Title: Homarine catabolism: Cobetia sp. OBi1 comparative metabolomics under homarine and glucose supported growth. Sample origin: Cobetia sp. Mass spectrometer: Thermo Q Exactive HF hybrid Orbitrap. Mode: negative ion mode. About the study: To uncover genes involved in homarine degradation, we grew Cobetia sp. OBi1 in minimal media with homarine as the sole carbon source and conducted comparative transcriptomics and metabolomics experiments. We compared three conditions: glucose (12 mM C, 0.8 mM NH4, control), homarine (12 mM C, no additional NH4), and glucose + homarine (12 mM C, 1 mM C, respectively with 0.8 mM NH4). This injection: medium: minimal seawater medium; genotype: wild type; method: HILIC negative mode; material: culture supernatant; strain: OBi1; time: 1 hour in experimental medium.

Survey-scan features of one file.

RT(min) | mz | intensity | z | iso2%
13.96 | 528.952 | 1.5e5 | - | -
13.96 | 218.944 | 1.1e5 | - | -
13.96 | 136.948 | 6.3e4 | - | -
13.98 | 61.017 | 1.1e5 | - | -
13.99 | 173.083 | 2.0e5 | - | -
13.99 | 314.878 | 1.6e5 | - | -
13.99 | 146.024 | 8.0e4 | - | -
13.99 | 296.922 | 7.4e4 | - | -
14.01 | 61.001 | 3.8e5 | - | -
14.01 | 159.067 | 3.6e5 | - | -
14.01 | 214.081 | 3.3e5 | - | -
14.01 | 184.063 | 1.4e5 | - | -
14.01 | 684.972 | 1.4e5 | - | -
14.01 | 89.023 | 1.3e5 | - | -
14.01 | 61.027 | 9.0e4 | - | -
14.01 | 648.901 | 9.0e4 | - | -
14.01 | 134.915 | 9.0e4 | - | -
14.01 | 102.019 | 7.6e4 | - | -
14.01 | 314.865 | 6.9e4 | - | -
14.01 | 218.905 | 6.8e4 | - | -
14.02 | 196.931 | 3.3e5 | - | -
14.02 | 61.115 | 2.5e5 | - | -
14.02 | 114.019 | 2.1e5 | - | -
14.02 | 88.003 | 1.9e5 | - | -
14.02 | 138.019 | 1.9e5 | - | -
14.02 | 97.206 | 1.1e5 | - | -
14.02 | 492.881 | 1.0e5 | - | -
14.02 | 96.714 | 9.7e4 | - | -
14.02 | 211.282 | 8.8e4 | - | -
14.02 | 154.965 | 7.3e4 | - | -
14.02 | 249.971 | 6.9e4 | - | -
14.04 | 162.067 | 3.4e5 | - | -
14.04 | 79.956 | 3.2e5 | - | -
14.04 | 259.840 | 3.0e5 | - | -
14.04 | 116.024 | 1.6e5 | - | -
14.04 | 112.998 | 1.3e5 | - | -
14.04 | 156.056 | 1.3e5 | - | -
14.04 | 227.608 | 1.1e5 | - | -
14.04 | 61.009 | 1.1e5 | - | -
14.04 | 254.895 | 8.5e4 | - | -
14.06 | 175.062 | 4.4e5 | - | -
14.06 | 124.051 | 4.1e5 | - | -
14.06 | 138.067 | 4.0e5 | - | -
14.06 | 108.019 | 4.0e5 | - | -
14.06 | 149.046 | 3.9e5 | - | -
14.06 | 186.078 | 3.8e5 | - | -
14.06 | 147.067 | 3.7e5 | - | -
14.06 | 90.009 | 3.5e5 | - | -
14.06 | 98.024 | 3.4e5 | - | -
14.06 | 189.078 | 3.3e5 | - | -
14.06 | 121.040 | 3.2e5 | - | -
14.06 | 76.003 | 2.9e5 | - | -
14.06 | 144.056 | 2.9e5 | - | -
14.06 | 84.008 | 2.9e5 | - | -
14.06 | 69.008 | 2.9e5 | - | -
14.06 | 195.927 | 2.8e5 | - | -
14.06 | 93.008 | 2.8e5 | - | -
14.06 | 172.062 | 2.7e5 | - | -
14.06 | 190.073 | 2.6e5 | - | -
14.06 | 177.078 | 2.6e5 | - | -
14.06 | 67.029 | 2.6e5 | - | -
14.06 | 187.062 | 2.5e5 | - | -
14.06 | 152.046 | 2.4e5 | - | -
14.06 | 160.051 | 2.2e5 | - | -
14.06 | 198.078 | 2.1e5 | - | -
14.06 | 146.035 | 2.1e5 | - | -
14.06 | 125.035 | 2.0e5 | - | -
14.06 | 134.072 | 1.9e5 | - | -
14.06 | 119.024 | 1.9e5 | - | -
14.06 | 202.073 | 1.9e5 | - | -
14.06 | 84.019 | 1.8e5 | - | -
14.06 | 161.046 | 1.8e5 | - | -
14.06 | 216.089 | 1.8e5 | - | -
14.06 | 166.062 | 1.8e5 | - | -
14.06 | 185.083 | 1.7e5 | - | -
14.06 | 200.094 | 1.6e5 | - | -
14.06 | 146.072 | 1.6e5 | - | -
14.06 | 108.056 | 1.6e5 | - | -
14.06 | 160.062 | 1.6e5 | - | -
14.06 | 165.078 | 1.5e5 | - | -
14.06 | 133.040 | 1.5e5 | - | -
14.06 | 228.089 | 1.5e5 | - | -
14.06 | 94.004 | 1.5e5 | - | -
14.06 | 161.083 | 1.5e5 | - | -
14.06 | 183.067 | 1.4e5 | - | -
14.06 | 120.019 | 1.4e5 | - | -
14.06 | 138.030 | 1.4e5 | - | -
14.06 | 140.046 | 1.3e5 | - | -
14.06 | 127.050 | 1.3e5 | - | -
14.06 | 150.030 | 1.2e5 | - | -
14.06 | 135.056 | 1.2e5 | - | -
14.06 | 135.067 | 1.2e5 | - | -
14.06 | 196.063 | 1.2e5 | - | -
14.06 | 89.013 | 1.2e5 | - | -
14.06 | 164.082 | 1.2e5 | - | -
14.06 | 330.843 | 1.0e5 | - | -
14.06 | 151.062 | 9.0e4 | - | -
14.06 | 142.040 | 8.2e4 | - | -
14.07 | 176.916 | 2.3e5 | - | -
14.07 | 141.001 | 2.1e5 | - | -
